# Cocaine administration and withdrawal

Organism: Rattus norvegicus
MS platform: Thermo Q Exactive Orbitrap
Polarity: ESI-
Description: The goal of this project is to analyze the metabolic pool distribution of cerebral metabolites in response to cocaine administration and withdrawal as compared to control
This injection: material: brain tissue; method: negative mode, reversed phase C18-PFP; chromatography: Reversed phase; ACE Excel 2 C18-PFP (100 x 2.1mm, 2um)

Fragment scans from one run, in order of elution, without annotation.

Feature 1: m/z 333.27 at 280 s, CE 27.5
MZ,Height
203.14,0.052
205.08,0.093
215.10,0.010
217.16,0.036
219.14,0.015
223.04,0.010
231.17,0.029
259.16,0.034
271.29,0.011
283.16,0.049
285.16,0.544
286.26,0.111
287.23,1.000
288.21,0.175
314.41,0.021
315.23,0.058

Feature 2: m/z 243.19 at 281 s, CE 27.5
MZ,Height
125.11,1.000
169.05,0.226
187.10,0.013

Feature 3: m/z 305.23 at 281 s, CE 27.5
MZ,Height
183.14,0.014
249.17,0.034
250.08,0.030
251.07,0.031
261.09,0.031
262.19,0.013
263.03,0.052
277.06,1.000
278.16,0.194
305.20,0.033

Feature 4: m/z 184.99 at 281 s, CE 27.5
MZ,Height
69.09,0.018
72.83,0.016
85.00,0.033
87.05,0.020
88.91,0.171
90.02,0.019
91.08,0.030
97.08,0.089
112.25,0.025
113.01,0.039
114.97,0.117
116.66,0.022
119.03,0.028
123.07,0.068
125.10,0.046
127.06,0.083
139.11,0.033
139.91,0.075
140.98,0.542
152.05,0.026
153.06,0.109
155.14,0.019
157.06,0.033
164.06,0.110
165.93,0.237
166.90,1.000
170.98,0.024
185.17,0.368

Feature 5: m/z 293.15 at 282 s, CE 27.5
MZ,Height
193.09,0.315
194.09,0.016
221.25,0.340
236.04,1.000
249.21,0.279
266.18,0.018

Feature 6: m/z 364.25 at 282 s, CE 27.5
MZ,Height
246.18,1.000
247.11,0.105
264.22,0.043
290.17,0.109
291.21,0.015
294.99,0.010
318.99,0.038
320.19,0.906
321.26,0.115
346.26,0.016
347.23,0.015

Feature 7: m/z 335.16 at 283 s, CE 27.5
MZ,Height
165.15,0.013
179.20,0.011
239.26,0.012
271.28,0.061
273.24,1.000
274.24,0.195
286.10,0.013
288.20,0.010
291.32,0.203
292.38,0.042
294.90,0.115
299.19,0.046
317.21,0.687
318.30,0.127

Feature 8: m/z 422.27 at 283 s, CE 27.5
MZ,Height
123.96,0.486
124.89,0.024
150.93,0.056
166.05,0.017
203.00,0.148
229.00,0.030
231.00,0.043
232.09,0.348
233.06,0.058
256.08,0.457
257.13,0.065
269.32,0.019
279.33,0.014
314.19,0.035
316.12,1.000
317.17,0.170
376.37,0.017
377.21,0.065
378.22,0.095
379.16,0.022
392.18,0.020
394.32,0.020
395.32,0.014
403.14,0.055
404.39,0.054
405.11,0.030
406.07,0.029
407.29,0.043

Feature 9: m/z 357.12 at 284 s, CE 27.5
MZ,Height
294.04,0.025
295.05,0.026
297.25,0.042
311.25,0.021
312.34,0.029
313.26,0.120
314.20,1.000
339.12,0.185
340.09,0.020

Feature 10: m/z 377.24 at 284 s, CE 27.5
MZ,Height
297.21,1.000
298.36,0.266
302.56,0.019
315.16,0.046
333.07,0.026
358.28,0.012
359.12,0.017
360.31,0.019

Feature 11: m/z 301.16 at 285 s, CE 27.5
MZ,Height
227.09,1.000
257.03,0.013
283.12,0.016

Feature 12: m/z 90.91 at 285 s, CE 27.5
MZ,Height
58.95,0.033
71.04,0.068
88.89,0.033
90.91,1.000

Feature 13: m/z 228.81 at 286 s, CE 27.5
MZ,Height
86.89,0.033
96.64,0.018
120.94,0.011
123.08,0.011
125.03,0.039
138.09,0.010
148.91,0.031
157.13,0.026
166.98,0.042
184.37,0.254
184.97,0.312
189.03,1.000
189.97,0.033
195.89,0.020
197.24,0.013
201.17,0.012
210.42,0.038
211.08,0.089
214.16,0.043

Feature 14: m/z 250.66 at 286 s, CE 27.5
MZ,Height
123.22,0.017
137.06,0.044
151.12,0.022
167.21,0.021
179.07,0.137
179.81,0.029
182.14,0.024
187.02,0.027
189.01,0.183
189.98,0.070
199.11,0.036
204.17,0.075
205.02,0.080
206.65,1.000
207.31,0.048
208.00,0.019
215.77,0.020
218.16,0.054
219.05,0.074
220.33,0.093
221.41,0.066
223.28,0.015
226.96,0.018
229.11,0.039
232.09,0.056
233.00,0.106
233.86,0.032
235.23,0.104

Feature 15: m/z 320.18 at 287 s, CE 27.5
MZ,Height
274.06,0.014
276.21,1.000
277.29,0.096

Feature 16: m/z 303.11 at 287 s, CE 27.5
MZ,Height
211.21,0.019
228.23,0.019
231.16,1.000
259.18,0.124

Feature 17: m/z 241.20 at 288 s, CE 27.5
MZ,Height
71.88,0.027
97.10,0.037
99.07,0.076
113.30,0.021
123.02,0.059
125.01,0.095
129.00,0.023
140.98,0.990
141.97,0.081
149.07,0.018
153.16,0.019
165.34,0.017
168.02,0.017
169.04,0.024
179.06,0.041
183.15,0.023
195.18,0.079
197.15,0.295
198.95,0.018
205.05,0.072
212.14,0.027
214.18,0.029
221.32,0.023
223.08,1.000
224.12,0.252
225.16,0.120
226.76,0.154
241.22,0.075

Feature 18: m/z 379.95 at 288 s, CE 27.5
MZ,Height
335.15,0.013
348.00,1.000

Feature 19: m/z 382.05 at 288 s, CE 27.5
MZ,Height
337.35,0.011
348.17,0.039
349.20,0.449
350.00,1.000

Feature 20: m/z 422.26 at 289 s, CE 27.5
MZ,Height
123.88,0.176
150.96,0.024
203.04,0.056
231.15,0.022
232.08,0.143
233.14,0.012
256.09,0.212
257.12,0.028
314.25,0.015
316.11,1.000
317.16,0.141
378.17,0.012
392.25,0.011
404.18,0.012
406.28,0.024
407.30,0.018

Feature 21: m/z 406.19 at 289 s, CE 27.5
MZ,Height
288.18,0.371
289.17,0.014
306.21,0.031
332.10,0.261
362.26,1.000
363.27,0.023
388.31,0.010

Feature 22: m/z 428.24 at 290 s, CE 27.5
MZ,Height
263.10,0.013
265.05,0.456
266.34,0.050
267.34,0.025
293.07,0.013
296.18,0.011
300.08,0.021
308.77,0.013
322.30,0.027
325.09,0.029
327.17,0.056
328.17,0.018
341.58,0.012
348.98,0.016
353.26,0.016
354.21,1.000
365.21,0.017
367.14,0.014
368.18,0.018
369.04,0.013
383.11,0.073
384.23,0.271
385.32,0.140
396.31,0.011
409.19,0.059
410.30,0.052
411.08,0.046
419.02,0.020

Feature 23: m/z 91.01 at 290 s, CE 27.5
MZ,Height
58.95,0.031
71.02,0.064
88.92,0.025
90.96,1.000

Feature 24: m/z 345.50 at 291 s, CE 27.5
MZ,Height
271.24,0.034
280.46,0.496
281.47,1.000
282.44,0.595
283.47,0.066
300.23,0.015
301.40,0.026
313.22,0.040
324.44,0.156
325.48,0.342
326.42,0.216
327.38,0.023

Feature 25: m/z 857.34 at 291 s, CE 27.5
MZ,Height
792.83,0.014
836.11,0.055
837.94,0.053
839.84,0.065
840.48,0.655
842.17,0.315
844.51,1.000
845.18,0.172
853.11,0.011

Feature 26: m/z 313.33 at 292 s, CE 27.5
MZ,Height
251.25,1.000
252.26,0.105
295.24,0.318
296.20,0.058

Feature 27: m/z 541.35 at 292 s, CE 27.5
MZ,Height
352.87,0.011
369.48,0.013
379.23,1.000
380.30,0.256
421.25,0.054
422.47,0.011
427.32,0.011
451.54,0.036
463.01,0.010
480.09,0.019
496.05,0.028
497.19,0.059
508.16,0.025
509.08,0.010
510.46,0.010
524.22,0.033

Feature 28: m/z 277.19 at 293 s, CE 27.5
MZ,Height
176.17,0.020
205.16,0.487
206.16,0.050
221.10,0.053
231.27,0.010
233.16,1.000
234.12,0.197
259.27,0.020

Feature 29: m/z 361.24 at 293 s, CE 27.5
MZ,Height
189.27,0.010
245.20,0.016
297.31,0.019
299.22,1.000
300.35,0.193
317.29,0.245
318.38,0.052
325.24,0.036
343.21,0.413
344.22,0.087

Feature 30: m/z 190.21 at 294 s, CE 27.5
MZ,Height
189.44,0.103
190.21,1.000

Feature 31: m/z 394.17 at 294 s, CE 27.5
MZ,Height
128.03,0.325
265.18,0.585
266.33,0.028
301.20,0.010
332.33,0.012
350.18,0.221
351.29,0.023
376.22,1.000
377.31,0.044

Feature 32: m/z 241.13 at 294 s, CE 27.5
MZ,Height
82.97,0.028
85.06,0.019
111.05,0.067
128.92,1.000
130.08,0.015
137.04,0.011
157.01,0.011
184.30,0.012
195.07,0.043
197.21,0.058
205.18,0.012
221.11,0.028
223.13,0.753
224.17,0.035

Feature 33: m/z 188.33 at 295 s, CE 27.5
MZ,Height
125.01,0.003
139.06,0.002
142.94,0.004
145.01,0.003
156.99,0.001
162.95,0.005
167.07,0.008
168.13,0.009
169.21,0.038
169.93,0.005
171.11,0.016
172.04,0.003
188.29,1.000

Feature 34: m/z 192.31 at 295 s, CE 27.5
MZ,Height
191.11,1.000
192.26,0.184

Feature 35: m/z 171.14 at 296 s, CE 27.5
MZ,Height
127.14,0.018
153.14,0.014
171.04,1.000

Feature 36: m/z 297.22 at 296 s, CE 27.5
MZ,Height
97.07,0.030
133.10,0.014
150.95,1.000
152.13,0.020
179.18,0.022
195.01,0.018
223.01,0.018
225.06,0.432
226.17,0.014
241.10,0.036
253.26,0.038
269.15,0.023
281.08,0.016

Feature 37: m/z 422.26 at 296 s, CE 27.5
MZ,Height
123.90,0.477
125.03,0.016
150.98,0.041
203.06,0.237
204.02,0.020
215.93,0.025
229.01,0.043
230.90,0.033
232.08,0.246
233.09,0.029
256.06,0.289
257.09,0.052
314.22,0.046
316.06,1.000
317.10,0.125
377.40,0.038
378.20,0.021
379.31,0.013
389.15,0.014
390.23,0.025
392.19,0.037
393.09,0.013
394.30,0.016
403.19,0.025
404.22,0.030
405.27,0.013
406.21,0.054
407.30,0.041

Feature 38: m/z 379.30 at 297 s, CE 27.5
MZ,Height
115.17,0.231
154.06,0.242
213.24,0.112
218.29,0.108
234.28,0.221
260.27,0.414
266.20,0.174
299.35,0.167
303.39,0.134
304.29,0.269
305.34,0.153
306.22,0.391
307.26,0.200
316.16,0.401
318.22,0.140
327.08,0.150
331.06,0.119
331.98,0.247
334.15,0.302
335.02,1.000
336.07,0.335
344.52,0.121
346.77,0.191
349.96,0.215
350.71,0.161
360.08,0.539
361.20,0.507
362.10,0.230

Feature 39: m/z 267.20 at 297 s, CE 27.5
MZ,Height
82.92,0.018
121.12,0.023
122.08,0.029
153.15,0.014
155.12,0.026
157.08,0.488
163.25,0.018
166.09,0.037
167.09,0.083
169.05,0.063
179.10,0.804
180.18,0.130
181.05,0.195
182.07,0.017
193.04,0.037
195.19,0.126
204.82,0.089
206.66,0.025
208.00,0.018
209.08,0.050
221.94,0.076
223.22,0.745
224.20,0.129
237.38,0.019
238.22,0.018
240.12,0.027
249.10,1.000
250.15,0.030

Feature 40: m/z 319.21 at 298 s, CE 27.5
MZ,Height
119.99,0.021
137.05,0.023
169.09,0.017
181.10,0.014
231.02,0.018
246.14,0.010
257.31,0.098
258.11,0.023
259.16,0.017
273.51,0.010
274.19,0.020
275.23,0.151
276.30,0.035
283.12,0.022
285.23,0.018
286.19,0.018
292.03,0.011
301.19,1.000
302.30,0.185

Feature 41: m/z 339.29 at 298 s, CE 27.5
MZ,Height
171.28,0.031
182.89,0.107
183.89,0.036
203.28,0.011
221.14,0.062
224.96,0.017
237.26,0.089
250.66,0.010
253.18,0.043
265.22,0.760
266.23,0.028
275.14,0.021
276.22,0.017
277.23,1.000
278.27,0.213
283.17,0.042
292.11,0.014
294.20,0.042
295.27,0.036
296.31,0.026
302.19,0.012
307.16,0.023
308.16,0.018
321.26,0.517
322.23,0.091
336.28,0.012
339.10,0.022

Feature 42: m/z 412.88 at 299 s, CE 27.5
MZ,Height
369.02,1.000

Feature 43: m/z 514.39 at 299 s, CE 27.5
MZ,Height
335.41,0.006
351.25,0.014
352.66,0.006
353.34,0.060
354.34,0.015
369.18,0.013
371.24,0.025
372.12,0.006
388.66,0.011
396.48,0.005
400.18,0.005
402.43,0.007
412.14,0.011
414.44,0.007
428.85,0.008
430.21,0.015
432.39,0.027
433.40,0.010
450.39,0.005
451.26,0.006
469.02,0.013
470.24,0.015
496.27,0.062
497.53,0.026
506.10,0.008
512.30,0.009
514.31,1.000

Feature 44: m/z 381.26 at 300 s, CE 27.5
MZ,Height
119.05,0.052
136.17,0.072
141.21,0.067
153.95,1.000
236.21,0.382
245.06,0.100
254.62,0.070
267.22,0.147
293.47,0.240
295.22,0.068
305.98,0.084
307.11,0.318
309.03,0.177
313.27,0.131
317.50,0.060
320.24,0.101
321.23,0.081
322.20,0.190
335.38,0.230
337.38,0.111
347.50,0.233
348.10,0.326
349.10,0.248
350.42,0.101
351.43,0.190
363.40,0.631
364.29,0.390
365.57,0.119

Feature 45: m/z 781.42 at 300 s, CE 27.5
MZ,Height
379.21,1.000

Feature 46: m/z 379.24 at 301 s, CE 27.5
MZ,Height
119.09,1.000
239.05,0.707
336.27,0.638
360.99,0.530
363.33,0.405

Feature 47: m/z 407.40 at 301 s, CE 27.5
MZ,Height
251.29,0.051
289.18,0.115
290.37,0.020
323.30,0.013
325.33,0.061
326.37,0.019
327.27,0.119
328.40,0.033
333.26,0.015
341.18,0.033
343.38,0.771
344.49,0.233
345.29,1.000
346.32,0.250
351.11,0.014
353.28,0.174
354.39,0.035
361.39,0.016
362.39,0.019
363.25,0.023
371.30,0.127
372.26,0.028
387.29,0.013
389.30,0.067
390.40,0.016

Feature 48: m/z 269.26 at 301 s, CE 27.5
MZ,Height
96.93,0.013
169.04,0.369
170.00,0.040
171.16,0.055
179.06,0.019
183.10,0.013
195.14,0.070
197.09,0.102
209.17,0.010
221.13,0.017
223.24,0.224
224.18,0.049
225.24,0.015
233.26,0.034
249.17,0.072
250.52,0.066
251.20,1.000
252.15,0.126
267.22,0.011
269.28,0.019

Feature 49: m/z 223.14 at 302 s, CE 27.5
MZ,Height
96.05,0.157
98.02,0.044
123.97,0.112
140.99,1.000
179.20,0.028
191.10,0.010
195.11,0.063
205.09,0.076
222.99,0.043

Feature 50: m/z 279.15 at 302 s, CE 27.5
MZ,Height
206.43,0.016
233.13,0.974
234.14,0.076
235.18,0.040
261.10,1.000
262.16,0.062
264.31,0.011

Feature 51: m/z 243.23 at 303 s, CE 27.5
MZ,Height
82.97,0.019
84.89,0.039
141.14,0.138
142.18,0.014
157.11,0.017
197.14,1.000
198.16,0.093
199.16,0.029
207.12,0.085
223.11,0.070
224.14,0.013
225.16,0.116
226.19,0.011
243.17,0.013
